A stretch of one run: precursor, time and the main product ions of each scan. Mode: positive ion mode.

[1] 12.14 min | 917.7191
317.2101: 11.76, 616.5068: 3.28, 635.4611: 4.91
637.4647: 5.57, 917.7195: 100.00

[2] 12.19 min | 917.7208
317.2115: 8.43, 601.5182: 2.18, 615.4927: 1.83
635.4711: 4.37, 636.4664: 2.13, 637.4758: 4.82
638.4780: 3.05, 917.7208: 100.00

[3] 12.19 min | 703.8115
452.2936: 38.94, 539.3474: 38.94, 690.1310: 65.04
690.4651: 100.00, 690.7991: 38.94, 691.1343: 52.64

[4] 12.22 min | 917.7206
317.2086: 10.03, 318.2131: 2.79, 635.4583: 4.39
636.4614: 2.11, 637.4756: 8.97, 917.7222: 100.00

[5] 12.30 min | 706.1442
505.3340: 3.34, 679.4562: 3.37, 706.1484: 100.00

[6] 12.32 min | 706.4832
389.2499: 3.30, 409.7714: 2.40, 467.3111: 2.88
496.3282: 3.33, 679.4756: 2.44, 690.1281: 2.55
690.4647: 2.26, 706.4825: 100.00

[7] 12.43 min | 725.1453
148.9934: 5.86, 591.3652: 4.14, 685.4371: 6.78
686.4394: 4.05, 706.1346: 4.80, 706.8218: 4.27
709.8042: 5.02, 722.4551: 4.36, 723.4801: 4.67
725.1468: 100.00

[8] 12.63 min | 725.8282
685.4309: 10.42, 725.8273: 100.00

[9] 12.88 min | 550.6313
115.9679: 3.29, 176.0692: 4.68, 550.6308: 100.00

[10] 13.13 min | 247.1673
107.0616: 9.30, 124.0871: 100.00, 125.0915: 10.53
135.0957: 3.05, 148.0878: 27.86, 163.0979: 3.60
165.1157: 12.38, 189.1096: 5.07

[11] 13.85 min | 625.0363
475.9930: 2.38, 477.9894: 4.24, 540.0061: 10.04
558.0159: 3.53, 622.0285: 100.00, 623.0317: 17.96

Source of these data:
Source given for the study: food metagenome
Mass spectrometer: maXis
Preparation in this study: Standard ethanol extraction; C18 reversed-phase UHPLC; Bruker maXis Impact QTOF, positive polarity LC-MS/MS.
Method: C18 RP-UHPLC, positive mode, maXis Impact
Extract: ethanol
Material: rice
Data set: GFOP - Food - Plate11 grain nut
Keywords: Global FoodOmics, GFOP, food, grain, nut, metabolome
